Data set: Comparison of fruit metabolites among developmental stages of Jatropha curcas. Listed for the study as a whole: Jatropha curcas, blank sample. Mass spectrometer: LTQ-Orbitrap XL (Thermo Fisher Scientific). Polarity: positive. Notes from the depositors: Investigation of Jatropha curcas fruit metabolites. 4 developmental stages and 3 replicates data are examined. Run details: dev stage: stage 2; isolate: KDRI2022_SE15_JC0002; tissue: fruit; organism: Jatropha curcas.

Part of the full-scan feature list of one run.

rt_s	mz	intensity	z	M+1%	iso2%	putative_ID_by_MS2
361	163.060	2.8e6	-	-	-
361	105.110	2.8e6	1	1	-
363	104.071	1.8e7	1	8	-
363	148.060	1.1e7	1	5	1
364	343.123	3.1e6	1	12	1
364	261.037	7.2e5	1	6	-
366	163.060	5.9e6	1	6	1
366	223.118	1.4e6	1	8	-
366	258.110	1.4e6	1	7	-
368	145.050	5.9e6	1	6	1
368	417.160	3.1e6	1	17	2
368	255.107	2.2e6	1	10	1
368	102.091	1.4e6	-	-	-
368	455.116	1.0e6	1	19	6
368	434.187	8.9e5	1	15	-
368	164.092	7.7e5	-	-	-
370	127.039	2.3e6	1	7	-
370	146.081	9.6e5	-	-	-
370	366.139	9.4e5	1	16	-
371	325.113	2.8e7	1	13	2
371	289.092	2.2e6	1	14	-
373	219.027	4.0e6	1	7	7
373	198.097	2.7e6	1	7	1
373	180.087	1.6e6	1	7	-
374	134.081	7.1e6	-	-	-
376	204.087	4.8e7	1	9	1
376	129.066	1.1e6	-	-	-
376	153.076	1.1e6	1	5	-
376	176.092	9.5e5	1	19	-
378	385.092	1.2e6	1	13	-
379	146.081	3.8e6	1	6	-
379	176.092	2.0e6	1	9	-
381	129.066	1.6e7	1	6	-
381	118.086	1.6e6	1	13	-
382	129.066	1.5e7	1	6	-
384	381.079	5.9e6	1	13	7
384	145.050	5.2e6	-	-	-
384	118.086	4.0e6	1	5	-
384	255.107	3.5e6	1	10	-
384	272.134	2.3e6	1	8	-
384	293.063	1.4e6	1	8	6
384	723.196	9.3e5	1	32	5
386	476.197	1.3e6	1	21	3
386	116.071	1.2e6	-	-	-
386	388.181	9.5e5	1	13	-
389	360.150	1.0e7	1	13	2
389	174.076	2.3e6	1	7	-
389	343.123	2.3e6	1	13	2
389	102.091	1.9e6	-	-	-
389	522.203	1.1e6	1	19	-
389	289.092	1.1e6	1	12	-
389	1044.383	7.7e5	1	46	15
391	160.097	3.6e6	1	13	-
391	702.266	1.5e6	1	25	7
392	116.071	2.7e7	1	6	1
392	458.187	2.9e6	1	18	-
392	490.213	2.1e6	1	22	3
394	148.097	5.3e6	1	6	-	C6H14NO3+
394	153.076	1.7e6	1	13	-
395	116.071	2.2e7	1	8	1
395	148.097	5.4e6	1	6	-	C6H14NO3+
395	145.050	3.1e6	-	-	-
395	593.192	2.4e6	1	25	5
395	163.060	1.7e6	-	-	-
397	153.076	4.2e6	1	5	-
397	205.118	3.6e6	1	8	-
397	315.128	2.7e6	1	12	-
397	161.092	1.1e6	1	7	-
397	187.108	9.1e5	1	8	-
397	117.055	7.0e5	-	-	-
399	147.022	2.0e6	1	3	5
399	685.240	9.6e5	1	24	5
399	222.097	9.1e5	1	9	-
401	193.071	7.5e6	1	7	1
401	335.064	2.8e6	1	13	-
401	121.122	2.0e6	-	-	-
401	210.097	8.4e5	-	-	-
401	249.108	7.7e5	1	9	-
402	138.055	1.2e7	1	15	1
402	102.091	2.2e6	-	-	-
402	171.076	1.5e6	1	6	-
402	428.036	8.1e5	1	9	-
404	207.050	2.5e6	1	6	-
406	138.055	4.0e7	1	5	-
406	242.087	7.7e6	1	7	2
406	263.016	7.2e6	1	8	8
406	189.039	3.2e6	1	7	1
406	224.076	2.3e6	1	7	-
406	225.060	1.8e6	1	9	-
406	176.092	1.2e6	1	8	-
406	175.108	1.1e6	-	-	-
409	138.055	3.1e7	-	-	-
409	263.087	1.3e6	1	10	3
409	247.042	1.0e6	1	7	-
411	162.112	1.7e6	1	6	-
411	372.545	7.1e5	2	30	-
412	238.038	1.6e6	1	9	4
412	744.083	7.3e5	1	22	-
415	175.108	5.6e7	1	0	1
415	176.111	4.2e6	1	3	-
